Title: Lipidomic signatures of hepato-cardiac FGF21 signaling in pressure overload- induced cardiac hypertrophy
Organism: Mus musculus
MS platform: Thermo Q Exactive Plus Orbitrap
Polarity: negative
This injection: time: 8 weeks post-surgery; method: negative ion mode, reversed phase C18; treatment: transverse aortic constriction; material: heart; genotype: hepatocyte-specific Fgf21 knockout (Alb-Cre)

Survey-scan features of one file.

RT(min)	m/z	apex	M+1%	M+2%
4.20	889.536	6.0e4	-	-
4.22	795.519	9.0e4	-	-
4.22	758.477	7.8e4	-	-
4.24	821.591	9.4e4	-	-
4.24	717.472	7.7e4	-	-
4.25	178.858	1.2e5	-	-
4.25	882.551	1.2e5	54	-
4.26	241.825	1.0e5	-	-
4.28	205.877	1.2e5	-	-
4.28	778.504	9.2e4	53	-
4.29	198.864	2.6e5	-	-
4.29	863.586	1.3e5	-	-
4.29	210.848	8.9e4	-	-
4.29	245.816	8.4e4	-	-
4.29	337.856	7.8e4	-	-
4.29	242.828	6.6e4	-	-
4.30	247.824	1.4e5	-	-
4.32	824.537	2.8e5	18	-
4.32	806.536	1.7e5	-	-
4.33	164.894	3.6e5	-	-
4.34	804.520	1.8e5	59	-
4.34	761.546	7.9e4	-	-
4.35	330.858	3.2e5	-	-
4.35	886.583	3.0e5	50	-
4.35	652.457	2.8e5	33	-
4.35	247.892	1.8e5	-	-
4.35	832.515	7.7e4	-	-
4.38	774.530	1.4e5	52	-
4.38	176.858	7.3e4	-	-
4.39	206.878	7.9e4	-	-
4.39	212.997	7.4e4	-	-
4.39	245.004	7.0e4	-	-
4.40	308.998	6.7e4	-	-
4.40	183.855	6.1e4	-	-
4.40	591.028	6.1e4	-	-
4.40	547.022	5.9e4	-	-
4.42	335.857	2.7e5	-	-
4.42	933.423	1.2e5	45	-
4.42	179.859	1.2e5	-	-
4.42	192.988	9.1e4	-	-
4.42	182.986	6.9e4	-	-
4.42	832.551	6.1e4	-	-
4.42	629.025	6.1e4	-	-
4.42	242.816	6.0e4	-	-
4.42	1071.491	5.9e4	-	-
4.43	860.546	1.4e5	33	27
4.43	884.419	8.0e4	-	-
4.43	762.509	7.2e4	-	-
4.43	176.997	6.2e4	-	-
4.43	593.044	6.2e4	-	-
4.44	938.593	7.8e4	70	-
4.44	369.000	7.2e4	-	-
4.44	309.175	6.2e4	-	-
4.44	603.048	6.0e4	-	-
4.46	349.817	7.0e4	-	-
4.47	210.848	7.2e4	-	-
4.48	898.562	3.3e5	53	22
4.48	243.815	6.2e4	-	-
4.49	719.535	3.7e5	45	-
4.51	834.530	1.1e5	37	-
4.52	588.467	9.7e4	-	-
4.53	874.562	1.6e5	62	-
4.53	297.146	6.9e4	-	-
4.53	176.858	6.3e4	-	-
4.55	178.858	1.3e5	-	-
4.55	409.312	1.1e5	-	-
4.56	795.519	8.5e4	40	-
4.59	743.488	1.3e5	46	-
4.60	886.583	1.9e5	65	-
4.63	856.551	1.2e5	52	-
4.64	938.523	6.0e4	-	-
4.65	815.562	6.6e4	-	-
4.66	245.004	6.0e4	-	-
4.68	907.535	2.8e5	57	19
4.68	359.846	9.5e4	-	-
4.68	244.904	5.9e4	-	-
4.69	772.493	1.9e5	44	-
4.69	804.498	1.1e5	60	-
4.69	219.113	1.1e5	-	-
4.69	820.515	6.6e4	-	-
4.70	212.910	1.4e5	-	-
4.70	858.566	1.1e5	-	-
4.70	212.997	7.2e4	-	-
4.70	607.060	6.6e4	-	-
4.70	788.525	6.4e4	-	-
4.70	601.031	6.1e4	-	-
4.70	545.025	6.0e4	-	-
4.72	749.546	1.5e5	34	-
4.72	178.858	1.3e5	-	-
4.72	215.845	9.0e4	-	-
4.72	236.979	6.6e4	-	-
4.72	230.988	6.1e4	-	-
4.73	229.009	8.4e4	-	-
4.75	860.546	1.9e5	59	-
4.76	164.894	3.6e5	-	-
4.76	806.535	3.6e5	54	15
4.76	806.498	2.1e5	54	-
4.76	209.003	7.0e4	-	-
4.76	293.180	6.7e4	-	-
4.76	643.041	6.1e4	-	-
4.77	300.992	6.8e4	-	-
4.77	731.488	6.1e4	-	-
4.78	228.905	7.5e4	-	-
4.78	997.476	6.9e4	73	-
4.78	210.848	6.7e4	-	-
4.80	156.065	7.5e4	-	-
4.80	244.917	6.4e4	-	-
4.82	908.583	2.3e5	65	70
4.82	786.509	1.2e5	60	-
4.82	243.953	7.1e4	-	-
4.83	176.858	5.9e4	-	-
4.84	916.572	7.1e4	-	-
4.84	245.004	6.1e4	-	-
4.86	832.514	2.8e5	-	-
4.86	861.594	1.1e5	-	-
4.87	763.604	6.8e4	-	-
4.88	737.496	1.8e5	-	-
4.88	342.855	1.0e5	-	-
4.88	341.858	8.3e4	-	-
4.90	291.007	1.0e5	-	-
4.90	207.004	6.6e4	-	-
4.91	942.548	1.6e5	-	-
4.91	154.973	8.7e4	-	-
4.91	340.860	6.7e4	-	-
4.91	511.040	6.5e4	-	-
4.91	617.025	6.1e4	-	-
4.93	736.493	4.0e5	-	-
4.93	891.551	3.3e5	51	-
4.93	828.519	3.3e5	55	-
4.93	864.532	2.8e5	59	29
4.93	746.615	2.2e5	-	-
4.93	178.887	1.7e5	-	-
4.93	234.929	1.4e5	-	-
4.93	323.014	1.2e5	-	-
4.93	589.032	8.6e4	-	-
4.93	611.034	8.6e4	-	-
4.93	547.021	8.1e4	-	-
4.93	455.014	7.8e4	-	-
4.93	474.286	7.5e4	-	-
4.93	445.012	7.0e4	-	-
4.93	513.019	7.0e4	-	-
4.93	258.007	7.0e4	-	-
4.93	501.036	6.9e4	-	-
4.93	657.057	6.8e4	-	-
4.93	451.039	6.7e4	-	-
4.93	235.930	6.3e4	-	-
4.95	203.940	3.0e5	-	-
4.95	200.939	2.8e5	-	-
4.95	1022.492	2.1e5	-	-
4.95	433.012	1.1e5	-	-
4.95	701.584	1.1e5	-	-
4.95	485.024	8.7e4	-	-
4.95	284.997	7.9e4	-	-
4.95	533.042	7.2e4	-	-
4.95	231.005	7.1e4	-	-
4.95	225.124	6.6e4	-	-
4.95	347.034	6.5e4	-	-
4.95	251.140	6.4e4	-	-
4.95	232.929	6.4e4	-	-
4.95	279.006	6.3e4	-	-
4.95	569.024	6.3e4	-	-
4.95	429.037	6.2e4	-	-
4.95	163.888	6.2e4	-	-
4.95	527.015	6.1e4	-	-
4.95	615.046	6.0e4	-	-
4.95	264.991	5.9e4	-	-
4.96	1023.491	3.5e5	59	34
4.96	790.503	2.9e5	53	-
4.96	815.523	1.4e5	64	-
4.96	233.930	1.1e5	-	-
4.96	337.030	9.7e4	-	-
4.96	525.056	7.0e4	-	-
4.96	591.028	6.8e4	-	-
4.96	417.017	6.4e4	-	-
4.96	176.997	6.3e4	-	-
4.96	747.047	6.1e4	-	-
4.96	192.928	5.9e4	-	-
4.98	206.942	2.6e5	-	-
4.98	725.642	2.1e5	-	-
4.98	405.017	1.1e5	-	-
4.98	943.552	1.1e5	-	-
4.98	230.931	9.1e4	-	-
4.98	262.995	9.0e4	-	-
4.98	212.997	7.8e4	-	-
4.98	517.031	7.4e4	-	-
4.98	238.932	7.3e4	-	-
4.98	625.050	6.7e4	-	-
4.98	487.021	6.4e4	-	-
4.98	685.050	6.4e4	-	-
4.98	507.065	6.2e4	-	-
4.98	427.021	6.1e4	-	-
4.98	335.034	6.1e4	-	-
4.98	463.023	6.1e4	-	-
4.98	477.038	6.0e4	-	-
4.98	597.018	5.9e4	-	-
4.99	236.930	1.5e5	-	-
4.99	351.009	1.0e5	-	-
4.99	223.019	5.9e4	-	-
5.00	383.015	1.1e5	-	-
5.00	166.086	9.3e4	-	-
5.00	415.021	8.7e4	-	-
5.00	909.421	8.1e4	-	-
5.00	551.033	6.7e4	-	-
5.00	525.019	6.1e4	-	-
5.02	822.530	1.3e5	-	-
5.02	742.633	8.1e4	-	-
5.02	212.997	7.9e4	-	-
5.02	483.045	6.3e4	-	-
5.03	159.055	8.2e4	-	-
5.03	209.003	7.3e4	-	-
5.03	369.036	7.2e4	-	-
5.03	319.002	6.7e4	-	-
5.03	245.004	6.5e4	-	-
5.04	909.551	7.4e4	54	-
5.05	342.856	1.1e5	-	-
5.05	840.622	1.0e5	-	-
5.05	333.018	9.0e4	-	-
5.06	219.004	6.6e4	-	-
5.09	158.081	4.0e5	-	-
5.09	816.519	1.1e5	47	-
5.09	212.910	1.1e5	-	-
5.09	228.905	7.7e4	-	-
5.09	235.145	7.3e4	-	-
5.09	359.846	7.1e4	-	-
5.09	215.845	7.0e4	-	-
5.10	183.916	1.2e5	-	-
5.10	341.004	9.0e4	-	-
5.10	227.906	7.9e4	-	-
5.10	403.021	7.3e4	-	-
5.13	244.897	3.1e5	-	-
5.13	198.903	1.2e5	-	-
5.13	719.488	9.9e4	-	-
5.13	200.850	9.2e4	-	-
5.14	199.850	3.7e5	-	-
5.14	226.909	8.1e4	-	-
5.14	798.529	7.9e4	79	-
5.14	304.866	7.4e4	-	-
5.15	245.895	3.9e5	-	-
5.15	244.823	3.8e5	-	-
5.15	895.535	1.3e5	49	-
5.15	338.858	1.2e5	-	-
5.15	217.878	8.9e4	-	-
5.15	818.514	7.7e4	54	-
5.15	182.918	7.6e4	-	-
5.17	243.824	3.7e5	-	-
5.17	201.858	2.9e5	-	-
5.17	242.823	2.6e5	-	-
5.17	245.824	2.1e5	-	-
5.17	765.577	1.8e5	45	-
5.17	216.853	1.4e5	-	-
5.17	243.906	1.4e5	-	-
5.17	335.857	1.3e5	-	-
5.17	198.863	1.2e5	-	-
5.17	878.593	8.5e4	-	-
5.17	985.476	7.3e4	-	-
5.17	365.025	6.6e4	-	-
5.17	240.911	6.5e4	-	-
5.17	171.884	6.4e4	-	-
5.17	252.990	6.4e4	-	-
5.18	333.856	1.9e5	-	-
5.18	853.535	7.2e4	-	-
5.18	321.018	6.7e4	-	-
5.18	809.554	6.7e4	-	-
5.18	545.025	6.6e4	-	-
5.18	244.917	6.1e4	-	-
5.18	332.998	6.0e4	-	-
5.18	274.896	6.0e4	-	-
5.19	240.825	3.8e5	-	-
5.19	336.856	2.9e5	-	-
5.19	258.901	2.1e5	-	-
5.19	248.826	1.9e5	-	-
5.19	330.858	1.6e5	-	-
5.19	924.577	1.5e5	48	-
5.19	832.550	1.3e5	50	-
5.19	178.857	1.2e5	-	-
5.19	332.856	9.9e4	-	-
5.19	210.847	9.2e4	-	-
5.19	247.824	7.8e4	-	-
5.19	808.515	7.5e4	-	-
5.19	243.953	7.2e4	-	-
5.19	205.877	7.0e4	-	-
5.19	160.973	6.5e4	-	-
5.21	334.855	1.9e5	-	-
5.21	202.856	8.3e4	-	-
5.21	176.858	8.0e4	-	-
5.21	385.031	6.0e4	-	-
5.22	769.503	3.6e5	47	-
5.22	777.473	1.4e5	66	-
5.22	204.878	9.9e4	-	-
5.22	279.164	8.0e4	-	-
5.22	209.880	6.7e4	-	-
5.24	178.858	3.9e5	-	-
5.24	177.859	3.7e5	-	-
5.24	212.849	3.2e5	-	-
5.24	934.440	2.7e5	-	-
5.24	210.848	2.4e5	-	-
5.24	176.858	2.3e5	-	-
5.24	854.496	1.9e5	58	-
5.24	182.860	1.9e5	-	-
5.24	182.855	1.4e5	-	-
5.24	211.849	1.2e5	-	-
5.24	764.523	1.2e5	-	-
5.24	747.613	1.0e5	-	-
5.24	791.507	9.0e4	-	-
5.24	399.010	6.7e4	-	-
5.24	998.395	6.6e4	-	-
5.24	413.026	6.3e4	-	-
5.24	367.004	6.2e4	-	-
5.24	495.029	6.0e4	-	-
5.25	920.440	1.8e5	75	-
5.25	214.846	1.5e5	-	-
5.25	179.856	1.5e5	-	-
5.25	808.551	1.3e5	-	-
5.25	214.851	1.2e5	-	-
5.25	208.848	8.9e4	-	-
5.25	212.997	8.9e4	-	-
5.25	150.888	8.9e4	-	-
5.25	161.912	8.7e4	-	-
5.25	559.041	8.0e4	-	-
5.25	379.021	7.2e4	-	-
5.25	475.023	6.8e4	-	-
5.27	958.390	3.8e5	72	66
5.27	174.860	3.8e5	-	-
5.27	209.849	1.9e5	-	-
5.27	206.850	1.8e5	-	-
5.27	884.439	1.7e5	46	-
5.27	200.997	1.1e5	-	-
5.27	339.008	1.1e5	-	-
5.27	152.996	1.0e5	-	-
5.27	201.879	9.6e4	-	-
5.27	474.286	8.4e4	-	-
5.27	589.032	7.9e4	-	-
5.27	331.003	7.8e4	-	-
5.27	181.856	7.6e4	-	-
5.27	661.031	6.3e4	-	-
5.27	361.013	6.2e4	-	-
5.27	261.016	6.1e4	-	-
5.27	609.038	6.1e4	-	-
5.27	605.026	6.1e4	-	-
5.28	179.859	2.5e5	-	-
5.28	746.614	2.2e5	-	-
5.28	725.642	2.2e5	-	-
5.28	902.428	2.0e5	51	-
5.28	937.441	1.7e5	-	-
5.28	999.491	1.3e5	-	-
5.28	180.855	1.1e5	-	-
5.28	207.878	1.1e5	-	-
5.28	298.156	1.1e5	-	-
5.28	479.034	8.2e4	-	-
5.28	563.016	7.9e4	-	-
5.28	813.039	7.2e4	-	-
5.28	171.019	6.9e4	-	-
5.28	212.845	6.8e4	-	-
5.28	353.005	6.8e4	-	-
5.28	224.995	6.7e4	-	-
5.28	277.010	5.9e4	-	-
5.29	840.533	1.1e5	74	-
5.29	621.038	8.1e4	-	-
5.29	357.000	8.1e4	-	-
5.29	230.988	7.1e4	-	-
5.29	635.054	6.4e4	-	-
5.29	521.044	6.3e4	-	-
5.31	795.518	1.4e5	60	-
5.31	279.172	1.1e5	-	-
5.31	469.030	1.1e5	-	-
5.31	964.538	9.7e4	63	-
5.31	515.015	9.2e4	-	-
5.31	204.989	8.5e4	-	-
5.31	235.000	7.9e4	-	-
5.31	477.038	7.1e4	-	-
5.31	615.046	5.9e4	-	-
5.32	883.535	3.7e5	44	-
5.32	186.113	1.5e5	-	-
5.32	170.986	1.2e5	-	-
5.32	517.031	6.1e4	-	-
5.34	744.498	1.6e5	-	-
5.34	867.551	1.1e5	-	-
5.34	529.031	6.6e4	-	-
5.35	834.567	2.3e5	56	-
5.35	247.000	1.0e5	-	-
5.35	403.022	6.3e4	-	-
5.37	859.535	1.9e5	-	-
5.37	815.562	8.5e4	-	-
5.38	158.081	4.0e5	-	-
5.38	198.863	1.1e5	-	-
5.39	686.477	9.0e4	-	-
5.39	238.994	6.3e4	-	-
5.39	297.146	6.3e4	-	-
5.39	541.050	6.0e4	-	-
5.39	206.972	5.9e4	-	-
5.40	199.850	3.3e5	-	-
5.40	336.856	2.5e5	-	-
5.40	162.887	8.1e4	-	-
5.40	243.953	7.5e4	-	-
5.40	274.896	6.2e4	-	-
5.40	315.008	6.1e4	-	-
5.40	247.824	6.1e4	-	-
5.40	643.041	5.9e4	-	-
5.40	625.050	5.9e4	-	-
5.42	201.858	2.8e5	-	-
